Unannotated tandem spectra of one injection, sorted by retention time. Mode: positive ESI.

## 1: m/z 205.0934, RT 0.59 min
91.0509:12 105.0328:9 115.0529:33 116.0602:7 117.0685:16 118.0637:100 119.0678:21 128.0589:9 130.0631:38 132.0775:38 142.0576:17 143.0720:49 144.0790:39 146.0599:59 147.0640:8 159.0900:22 170.0588:17 178.0465:7

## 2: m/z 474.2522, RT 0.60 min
123.0435:4 123.1182:4 165.0528:15 166.0550:3 222.1116:100 223.1159:7 236.1316:3 237.1268:4 293.1895:3 457.2349:4

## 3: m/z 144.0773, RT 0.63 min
84.9587:7 89.0386:25 91.0525:19 103.0509:13 113.0340:7 115.0525:100 116.0573:43 116.9714:10 117.0578:89 118.0617:7 126.0411:11 127.0514:29 128.0511:19 129.0560:8 142.0659:27 144.0773:91

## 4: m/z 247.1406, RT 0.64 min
89.0395:4 91.0536:7 115.0529:6 117.0668:7 118.0624:61 119.0665:5 120.0790:5 142.0660:8 143.0715:32 144.0443:5 144.0793:48 145.0302:5 146.0564:100 147.0617:24 160.0781:5 170.0603:25 188.0688:31 189.0703:10

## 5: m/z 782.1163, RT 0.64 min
144.0795:100 145.0836:15 161.1074:12 622.0289:17 623.0298:4

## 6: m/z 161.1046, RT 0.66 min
91.0535:6 103.0535:6 115.0532:24 116.0602:10 117.0601:21 118.0722:4 127.0532:8 128.0480:8 129.0494:3 142.0648:8 143.0721:63 144.0787:100 145.0833:15 155.0610:7

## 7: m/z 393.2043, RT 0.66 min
149.0197:3 153.0193:10 163.0404:4 206.9701:3 209.0202:3 219.0577:4 223.0360:3 223.0619:10 225.0385:5 247.0559:4 268.0977:3 275.0567:4 298.0013:3 303.0458:3 325.1471:3 329.1752:4 335.1624:4 393.2101:100

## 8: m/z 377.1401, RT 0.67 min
115.9592:12 144.0774:6 170.0712:4 172.0895:29 173.0811:7 200.0814:8 216.0729:14 243.0877:100 244.0892:16 247.9294:5 255.0655:5 283.1163:5 333.1511:5 337.1816:7 337.2101:10 359.1397:5 375.2028:4 377.1423:14

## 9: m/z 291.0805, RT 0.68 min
105.0324:6 119.0471:10 123.0434:55 124.0463:4 127.0367:7 131.0477:4 133.0662:4 137.0207:5 139.0377:100 140.0380:6 143.0498:6 147.0423:40 151.0739:6 161.0586:35 165.0534:4 179.0658:14 189.0595:9 207.0654:8

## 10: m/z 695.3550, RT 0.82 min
222.1107:74 223.1133:11 267.8715:5 293.1866:43 294.1898:10 457.2291:11 513.3052:5 531.3141:9 622.0443:5 695.3626:100

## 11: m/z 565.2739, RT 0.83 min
107.0463:57 119.0463:54 123.0440:36 139.0374:60 147.0433:100 161.0572:37 167.0315:35 179.0348:41 189.0552:65 231.0669:84 233.0442:39 243.0650:49 255.0611:47 273.0703:55 275.0531:62 287.0544:76 299.0573:45 409.0912:45

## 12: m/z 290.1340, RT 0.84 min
82.0641:4 105.0326:30 108.0783:3 119.0472:7 122.0930:4 132.0802:3 135.0655:3 150.0916:12 168.0650:3 168.1021:100 169.1059:8 272.1298:6 290.1352:11

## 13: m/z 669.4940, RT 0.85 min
393.9740:5 477.9909:5 539.9844:7 540.0179:7 558.0129:5 582.0212:6 602.0284:31 622.0289:100 623.0428:16 624.0392:7 655.9580:5

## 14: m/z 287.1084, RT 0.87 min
100.0754:8 105.0323:30 107.0478:8 122.0937:14 130.0636:8 150.0935:16 168.1004:90 172.0860:100 173.1073:44 189.1063:15 198.0646:27 198.1036:10 200.0784:12 216.0782:38 216.1125:13 243.0881:76 244.0985:27 272.1212:9

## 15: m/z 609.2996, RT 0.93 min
303.0466:15 304.0543:6 337.1781:3 435.0444:3 609.3085:100

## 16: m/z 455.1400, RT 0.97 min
107.0484:30 128.0580:4 157.0631:5 182.0656:5 199.0752:100 200.0778:7 201.1211:4 239.0737:12 303.0511:4 304.0712:4 349.0947:6 350.1053:5 453.1802:4

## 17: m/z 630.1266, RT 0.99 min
185.0137:13 201.0027:11 203.0220:13 219.0173:37 303.0477:100 304.0541:12 324.0245:13 325.0015:10 325.0321:32 331.0998:81 359.0075:10 377.0187:35 378.0231:10 395.0278:17 419.0256:13 485.0354:25 487.0838:13 503.0588:14

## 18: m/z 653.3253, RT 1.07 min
602.0205:3 622.0177:4 653.3351:100

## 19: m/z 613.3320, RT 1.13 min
164.0743:9 303.0506:100 304.0471:12 558.0098:17

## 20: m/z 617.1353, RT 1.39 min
103.0047:16 255.0657:20 269.9447:22 308.0253:37 311.9627:21 331.1000:66 333.1478:26 334.1774:17 335.1674:49 352.1823:21 371.9772:20 393.9662:20 455.9904:44 471.0946:17 475.9967:25 477.9824:55 540.0084:100 558.0137:40

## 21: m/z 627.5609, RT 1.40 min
287.0485:13 361.0179:8 362.0244:6 379.0319:9 395.9642:6 413.9834:7 415.9796:6 457.9944:10 477.9935:8 479.9958:7 541.0117:8 542.0157:15 560.0186:10 622.0184:14 623.0294:11 624.0309:100 625.0391:47 626.0317:6

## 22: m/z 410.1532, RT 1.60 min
131.9690:20 149.9868:17 152.9779:22 223.0839:18 254.0807:34 272.0875:65 273.1003:43 279.1426:18 284.0875:22 285.1037:54 286.1018:28 337.2086:17 339.2191:76 374.0652:22 374.1355:37 392.0984:18 392.1505:100 393.1581:31

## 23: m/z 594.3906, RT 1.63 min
112.0740:16 255.2072:5 574.3735:5 576.3885:100 577.3931:39 578.3951:6

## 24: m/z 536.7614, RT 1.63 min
84.0812:10 100.0734:10 109.0313:9 112.0733:54 115.0341:9 121.1012:13 133.1003:7 145.0519:12 253.1940:9 273.2215:8 414.3376:49 415.3416:11 479.1373:14 527.7654:100 528.2668:58 528.7627:19 529.2221:7 529.2872:8

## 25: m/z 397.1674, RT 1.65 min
115.9578:19 117.0688:8 118.0645:16 131.0721:6 133.9672:13 144.0760:8 146.0960:4 164.0695:21 190.0540:4 190.0855:100 191.0883:6 221.1066:8 247.9326:5 266.1042:4 287.9519:4 351.1680:65 352.1743:22 353.1767:5

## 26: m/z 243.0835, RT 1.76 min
103.0536:8 118.0635:7 130.0628:10 145.0741:20 155.0484:6 157.0630:4 170.0695:21 172.0857:100 173.0897:11 182.0663:5 198.0654:81 199.0660:15 200.0792:11 216.0762:52 217.0782:6 225.0783:4 243.0844:29

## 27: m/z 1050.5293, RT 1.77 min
115.0415:9 127.0362:10 145.0478:26 163.0577:15 255.2068:24 256.2144:8 273.2221:43 289.0971:7 295.0996:16 325.1095:23 414.3347:23 415.3184:18 415.3528:10 432.3450:32 594.3994:13 1032.5353:100 1033.5516:48 1034.5177:23

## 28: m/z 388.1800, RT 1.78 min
105.0701:14 107.0523:8 112.0875:13 133.0640:65 134.0669:8 137.0592:9 145.0658:12 173.0615:12 178.0839:9 179.0667:11 191.0687:100 192.0727:19 215.0581:8 221.0935:9 233.0883:16 311.1268:8 353.1488:28 371.1576:23

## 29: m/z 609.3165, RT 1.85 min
136.0713:3 155.0865:5 165.0525:3 179.1556:3 189.1465:5 190.1437:4 221.1270:4 222.1124:100 223.1183:6 224.1116:3 293.1871:19 294.1937:8 303.0435:3 371.1974:13 427.2711:7 456.2377:3 591.3300:4

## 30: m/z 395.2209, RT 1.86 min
133.0844:6 135.0832:6 150.0871:7 178.0802:7 196.1075:8 198.0849:6 211.0807:6 212.1048:23 215.0220:6 272.1267:100 273.1330:20 283.0858:6 301.1255:5 321.2150:8 325.1461:7 335.1664:6 335.1935:6 339.2215:9

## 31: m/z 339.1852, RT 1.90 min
124.0721:7 134.0569:5 136.0748:37 164.0695:100 165.0734:14 182.0826:5 248.1490:4 263.1202:3

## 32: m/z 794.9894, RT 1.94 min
110.0693:42 238.1557:10 253.1003:12 263.1368:100 264.1426:17 310.1357:24 311.1318:13 322.1423:10 350.1447:13 366.2075:12 372.1704:12 540.0026:18 655.2731:10 711.9340:17 713.9335:13 729.9300:28 731.9359:10 792.3460:10

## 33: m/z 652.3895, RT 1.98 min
121.0638:7 147.1169:9 161.0953:9 161.1294:15 165.0881:6 178.1242:5 255.2080:33 256.2185:6 273.2197:14 435.2777:26 545.3414:15 546.3465:9 574.3738:33 575.3804:8 592.3838:100 593.3886:36 634.3665:5 634.4044:10

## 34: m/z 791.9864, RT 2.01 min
110.0710:52 136.0757:15 155.0804:19 263.1385:100 264.1455:10 273.1321:10 310.1410:19 311.1373:18 372.1673:10 415.2076:11 421.1810:17 443.2141:11 492.2244:13 540.0009:9 622.0239:11 709.9513:11 711.9338:11 729.9409:22

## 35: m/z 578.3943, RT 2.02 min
114.0889:13 124.1108:8 145.0975:9 147.1166:8 159.1132:7 161.1319:43 253.1953:7 255.1552:6 255.2099:100 256.2127:19 273.2199:9 435.2784:21 436.2815:12 558.3804:7 560.3457:9 560.3943:39 561.4026:23 576.3868:22

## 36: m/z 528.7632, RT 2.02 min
115.0364:24 125.0955:12 126.1274:22 127.0388:20 145.0480:33 145.0966:15 147.1172:20 161.1328:35 163.0608:17 173.1317:13 227.0884:13 255.2097:67 273.2170:14 416.3529:100 417.3574:32 453.7466:18 457.2068:33 520.2622:15

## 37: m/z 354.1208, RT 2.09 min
209.0282:6 210.0369:100 211.0382:21 212.0353:7 221.1072:42 222.1052:11 247.1234:8 248.1287:4 253.0793:84 254.0820:11 255.0757:4 279.0942:15 280.0951:3

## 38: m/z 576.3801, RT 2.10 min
119.0861:4 127.0274:2 135.1164:2 142.1191:3 145.1009:2 147.1133:3 161.1293:9 173.1289:4 255.2092:32 256.2137:8 273.2177:6 396.3256:5 397.3250:3 414.3352:7 415.3456:4 435.2796:8 436.2716:2 576.3882:100

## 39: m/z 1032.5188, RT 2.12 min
255.2154:65 396.3245:59 415.3315:100 1029.5096:69

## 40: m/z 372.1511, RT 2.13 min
148.0498:49 148.0841:14 149.0534:4 176.0814:100 177.0861:6

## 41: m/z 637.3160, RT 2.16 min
271.1410:4 343.1143:3 343.1634:45 344.1733:100 345.1789:24 469.2561:17 470.2563:4 512.2405:15 513.2361:5 602.0193:7 637.3226:22

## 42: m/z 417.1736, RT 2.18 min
107.0474:67 108.0507:3 130.0637:28 144.0811:6 146.0589:16 188.0701:100 189.0725:11 200.0695:4 234.0908:19 235.0954:4 236.1048:3 248.1076:4 294.1120:28 295.1137:4

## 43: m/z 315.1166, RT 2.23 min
105.0684:20 107.0486:46 109.0621:6 121.0595:7 123.0428:52 133.0631:100 134.0684:6 145.0635:45 146.0648:10 149.0583:31 159.0798:6 161.0597:18 165.0530:13 175.0748:7 261.0896:9 265.0834:7 279.1016:13 302.0406:7

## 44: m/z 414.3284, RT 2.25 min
105.0688:19 107.0481:41 121.0686:22 147.1125:26 148.1152:15 151.1145:16 157.0982:38 159.1140:27 163.1177:14 175.1103:22 188.0722:34 191.1471:15 211.1427:14 253.1984:100 254.1994:20 271.2070:88 396.3300:66 397.3300:34

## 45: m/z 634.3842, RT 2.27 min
131.0838:6 149.0953:16 157.1007:11 163.1118:9 253.1951:64 254.1977:10 271.2049:21 272.2093:6 394.3104:5 433.2566:17 545.3464:17 546.3499:7 556.3636:7 574.3736:100 575.3771:38 576.3804:9 616.3830:12 617.3861:5

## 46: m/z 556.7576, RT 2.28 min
109.1006:18 115.0391:17 121.0992:17 131.0847:26 133.0970:18 145.0475:30 149.0928:61 157.0995:48 163.1108:36 253.1953:79 271.2045:29 412.3184:34 456.2000:52 456.6950:32 479.1345:25 526.7565:100 527.2585:45 528.2632:18

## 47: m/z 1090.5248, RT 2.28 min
133.0485:7 145.0469:10 149.0933:8 163.0604:10 253.1946:28 254.1897:5 271.2041:12 295.1034:6 365.2822:6 383.2987:8 394.3094:7 412.3238:7 472.3412:5 1030.5201:91 1031.5232:54 1032.5260:24 1033.5248:7 1090.5405:100

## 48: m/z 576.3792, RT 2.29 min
109.1000:6 114.0897:12 121.0994:5 124.1106:7 126.1263:11 133.0996:8 145.1003:7 147.1155:13 157.1000:31 159.1158:10 171.1154:7 197.1315:6 253.1944:100 254.1976:19 271.2050:21 558.3777:87 559.3804:31 560.3825:7

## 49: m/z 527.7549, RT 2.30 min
115.0372:9 126.1264:16 127.0368:12 145.0489:21 147.1152:12 157.0999:27 159.1154:11 253.1946:42 396.3267:9 414.3369:63 415.3382:19 456.1984:45 456.6997:18 461.7412:21 479.1356:21 518.7586:100 519.2584:64 519.7596:25

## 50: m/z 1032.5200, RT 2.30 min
115.0375:6 127.0370:6 145.0486:19 163.0598:15 241.0683:6 253.1951:27 271.2054:11 295.1027:9 325.1109:8 396.3246:55 397.3272:15 414.3360:100 415.3401:31 576.3883:46 577.3916:14 870.4850:8 900.4922:8 1014.5282:7

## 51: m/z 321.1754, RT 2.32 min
108.0784:68 109.0845:8 110.0888:4 122.0937:6 126.0887:15 136.0739:83 137.0804:8 150.0898:100 151.0929:13 168.1011:58 169.1050:7 178.0858:34 179.0898:5 196.0963:24 233.1651:13 234.1678:5 261.1635:5 275.1728:5

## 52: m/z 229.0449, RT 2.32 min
103.0528:5 127.0520:4 128.0595:38 129.0672:16 131.0477:8 139.0527:15 145.0621:3 155.0577:8 156.0565:4 157.0633:100 158.0669:13 168.0544:6 173.0582:9 184.0513:15 185.0588:36 186.0618:5 200.0451:6 229.0472:17

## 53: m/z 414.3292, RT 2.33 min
114.0902:15 121.0997:19 145.1009:19 147.1151:28 157.1003:41 159.1160:28 161.1313:67 173.1319:15 253.1955:100 254.1998:17 255.2106:52 271.2046:82 272.2104:15 273.2208:80 274.2234:22 396.3237:73 397.3316:20 398.3394:55

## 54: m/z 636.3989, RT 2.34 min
131.0839:4 147.1156:4 149.0953:13 161.1314:9 163.1109:7 255.2101:50 256.2137:9 273.2209:8 435.2740:30 436.2773:9 547.3618:17 548.3653:6 558.3786:8 576.3884:100 577.3923:37 578.3951:7 618.4001:11 619.4023:4

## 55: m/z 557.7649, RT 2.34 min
131.0839:10 145.0483:7 149.0952:21 161.1313:22 163.1111:9 255.2098:12 414.3364:10 457.2060:66 457.7078:32 458.2076:13 474.3561:6 518.7593:13 519.2555:13 519.7531:6 527.7634:100 528.2651:59 528.7659:20 548.7711:7

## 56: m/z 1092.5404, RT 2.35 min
115.0378:3 127.0378:3 145.0485:8 149.0948:6 163.0589:9 166.1213:3 255.2099:10 273.2209:9 295.1008:3 325.1141:4 385.3097:4 414.3354:3 1003.5087:3 1032.5370:100 1033.5413:49 1034.5461:16 1035.5513:3 1074.5497:4

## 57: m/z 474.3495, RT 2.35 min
131.0847:4 140.1039:6 149.0949:24 161.1307:31 162.1321:5 163.1113:14 166.1211:5 255.2109:30 256.2153:6 273.2215:100 274.2240:21 385.3107:25 386.3143:5 396.3242:12 397.3169:7 414.3363:76 415.3401:28 456.3475:12

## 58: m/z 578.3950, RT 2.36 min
114.0897:9 124.1106:5 126.1263:9 145.0486:4 145.1000:6 147.1158:13 159.1158:8 161.1316:35 162.1348:5 173.1320:5 255.2103:100 256.2137:21 273.2205:12 435.2732:20 436.2764:6 560.3938:76 561.3967:28 562.3986:5

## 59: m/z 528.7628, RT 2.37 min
126.1262:10 127.0375:10 145.0480:18 147.1157:11 161.1316:42 255.2100:33 358.1703:10 416.3516:65 417.3564:21 447.7446:10 457.2062:94 457.7074:43 458.2092:11 462.7491:19 479.1377:15 519.7659:100 520.2657:70 520.7674:25

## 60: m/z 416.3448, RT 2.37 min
107.0837:5 114.0898:8 124.1103:6 126.1264:9 135.1156:6 145.0999:6 147.1160:16 159.1157:11 161.1314:100 162.1353:14 163.1101:5 173.1320:7 255.2099:75 256.2133:14 273.2206:100 274.2242:19 398.3412:88 399.3440:24

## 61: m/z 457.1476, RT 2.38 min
85.0266:43 97.0268:62 99.0427:6 109.0268:18 115.0381:59 116.0409:4 127.0374:53 128.0408:5 133.0480:20 145.0481:100 146.0515:6 163.0590:15 199.0752:17 200.0799:4 223.0606:6 241.0691:10 259.0809:4 295.1007:6

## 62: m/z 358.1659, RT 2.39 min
98.9728:41 147.1144:31 158.9935:23 161.1315:100 162.1349:19 170.9966:22 173.1320:33 177.0051:33 191.0356:19 194.9969:19 201.0063:98 213.0056:18 219.0170:98 237.0286:99 255.2103:58 261.0281:55 273.2210:27 279.0384:50

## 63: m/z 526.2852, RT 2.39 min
97.0273:10 115.0369:9 126.1257:12 127.0372:13 145.0488:23 147.1160:11 161.1317:49 255.2101:40 273.2209:10 416.3520:92 417.3546:25 457.2061:97 457.7081:38 462.7516:20 479.1363:17 519.7659:100 520.2664:60 520.7654:16

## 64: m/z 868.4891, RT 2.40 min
866.4885:100

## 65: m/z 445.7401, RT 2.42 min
133.0655:3 161.1292:7 189.0405:8 207.0529:8 233.0709:13 251.0805:5 255.2058:6 273.2205:19 277.0924:7 383.2923:5 398.3412:100 399.3476:41 400.3479:6 412.3244:5 428.3129:7 430.3330:31 431.3311:6 445.7463:45

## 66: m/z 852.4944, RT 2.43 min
850.4946:100

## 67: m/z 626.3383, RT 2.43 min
133.0852:7 177.1125:4 476.9977:3 478.9902:4 541.0112:13 542.0087:4 559.0194:4 622.0330:4 623.0324:100 624.0361:34

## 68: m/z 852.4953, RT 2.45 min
850.4940:100

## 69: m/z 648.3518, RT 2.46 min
133.0848:100 134.0869:14 144.0768:40 166.0886:20 175.0918:13 177.1120:64 178.1142:13 188.1034:17 221.1365:43 265.1603:13 283.1725:25 288.1465:12 393.2168:15 611.3254:14 613.3429:20 645.3514:85 645.8563:28 646.3502:20

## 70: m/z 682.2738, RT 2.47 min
147.0425:10 175.0383:3 177.0547:5 179.0700:12 207.0643:28 221.0805:100 222.0835:11 623.2080:5

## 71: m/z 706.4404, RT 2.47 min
704.4352:2 706.4503:100

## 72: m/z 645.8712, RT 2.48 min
87.0413:10 89.0583:37 102.0672:10 113.0543:5 124.0815:4 133.0844:100 134.0874:5 144.0729:5 175.0977:4 177.1112:54 221.1348:15 239.1445:7 265.1673:7 285.1275:4 449.1537:4 502.2483:4 523.2714:4 623.3132:4

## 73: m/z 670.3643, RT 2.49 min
89.0571:15 133.0840:100 134.0854:9 144.0752:30 166.0894:12 175.0957:9 177.1104:56 178.1140:14 188.1064:26 221.1373:17 283.1712:13 347.1646:10 349.1827:10 523.2700:8 622.0324:17 667.3672:42 667.8682:20 668.3665:22

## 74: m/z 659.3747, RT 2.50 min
87.0429:8 89.0586:27 117.0890:10 133.0849:100 134.0855:9 144.0746:15 166.0873:7 177.1108:75 188.1040:9 221.1384:28 243.1191:12 265.1673:8 283.1735:17 287.1506:8 393.2042:12 479.2439:8 567.3032:8 602.0212:7

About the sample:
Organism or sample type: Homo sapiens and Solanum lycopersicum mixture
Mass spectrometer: maXis
Preparation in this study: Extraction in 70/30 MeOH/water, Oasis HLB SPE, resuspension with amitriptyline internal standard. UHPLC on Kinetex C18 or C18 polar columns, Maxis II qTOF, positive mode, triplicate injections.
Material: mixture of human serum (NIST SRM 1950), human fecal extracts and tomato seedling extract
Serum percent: 20
Extract: 70/30 methanol/water, SPE Oasis HLB
Dataset: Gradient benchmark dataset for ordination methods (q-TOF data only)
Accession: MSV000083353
